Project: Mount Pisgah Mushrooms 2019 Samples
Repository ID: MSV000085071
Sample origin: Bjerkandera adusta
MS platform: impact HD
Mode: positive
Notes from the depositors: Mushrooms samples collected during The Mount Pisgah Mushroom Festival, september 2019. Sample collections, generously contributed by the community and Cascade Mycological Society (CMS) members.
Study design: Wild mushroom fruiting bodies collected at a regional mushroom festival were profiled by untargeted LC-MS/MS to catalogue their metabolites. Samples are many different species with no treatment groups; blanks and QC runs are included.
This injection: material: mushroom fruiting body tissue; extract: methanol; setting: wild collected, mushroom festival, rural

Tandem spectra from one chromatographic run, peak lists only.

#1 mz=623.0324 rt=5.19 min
#M/Z|abundance
623.032|100
540.005|81
477.986|29
558.016|26
475.991|17
393.964|16
620.418|15
455.983|15
413.972|12
369.187|9
415.967|9
619.418|9
541.006|8
331.944|8
351.174|7
277.202|6
289.932|5
621.423|5

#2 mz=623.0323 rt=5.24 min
#M/Z|abundance
623.032|100
540.003|77
477.985|28
558.016|21
393.965|16
475.990|13
455.982|12
415.967|12
413.970|9
541.006|9
331.944|8
351.952|6
289.931|5
457.975|4

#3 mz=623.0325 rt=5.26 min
#M/Z|abundance
623.032|100
540.004|86
477.985|31
558.016|25
475.989|18
393.964|16
455.982|15
415.965|12
413.969|11
331.946|8
541.007|8
289.928|5
351.953|5
457.974|5

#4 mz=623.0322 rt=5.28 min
#M/Z|abundance
623.032|100
540.003|76
477.986|28
558.016|22
475.988|19
393.963|15
455.983|13
415.965|11
413.972|8
541.008|8
331.942|7
277.205|5
457.980|4
269.924|4
351.950|4
478.978|4

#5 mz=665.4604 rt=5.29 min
#M/Z|abundance
353.221|100
665.461|45
354.224|20
335.210|10
355.230|3
336.214|3
663.433|2
349.226|2
662.431|2
195.083|2
351.176|2
622.038|1
369.189|1
155.084|1

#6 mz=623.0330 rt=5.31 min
#M/Z|abundance
623.032|100
540.004|83
477.987|32
558.015|29
455.982|18
475.989|18
393.964|18
413.971|13
415.968|11
331.945|9
541.010|9
351.951|7
457.983|5
333.941|5
290.915|4
289.931|4
291.927|4
478.986|4

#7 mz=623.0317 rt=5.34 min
#M/Z|abundance
623.032|100
540.004|76
477.985|33
558.016|24
393.965|16
455.983|15
475.990|15
415.965|9
541.006|9
413.971|9
331.944|8
351.953|7
289.931|6
457.979|5
269.924|4
478.983|4

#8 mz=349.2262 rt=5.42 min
#M/Z|abundance
349.226|100
219.120|31
153.066|23
220.125|4
347.207|4
154.070|3
149.112|3
107.059|3
319.219|3
171.078|3
181.103|3

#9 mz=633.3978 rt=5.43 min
#M/Z|abundance
517.311|100
518.315|34
575.355|28
515.331|17
559.324|17
633.399|13
457.287|11
576.357|9
455.309|7
519.318|6
349.226|6
516.339|6
560.325|4
305.164|3
397.264|3
531.327|3
458.290|3
573.375|3

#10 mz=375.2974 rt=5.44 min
#M/Z|abundance
249.149|100
375.297|97
235.132|71
250.159|62
209.116|40
223.131|39
251.165|33
157.081|30
195.098|27
234.127|25
211.132|24
222.122|21
236.138|19
207.101|19
208.108|18
197.112|17
291.203|16
194.086|15

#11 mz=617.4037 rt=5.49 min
#M/Z|abundance
617.402|100
540.005|57
557.376|31
477.984|21
558.015|20
393.962|13
497.356|13
558.380|12
455.983|12
413.967|9
475.990|9
415.968|9
351.952|6
331.947|5
289.935|4
349.958|4
457.970|4
499.372|3

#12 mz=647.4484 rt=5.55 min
#M/Z|abundance
335.210|100
647.448|92
336.214|26
645.427|25
353.220|10
333.196|6
644.009|6
644.423|5
337.231|4
121.044|3
195.080|3
98.958|3
363.217|3
165.082|3
351.200|3
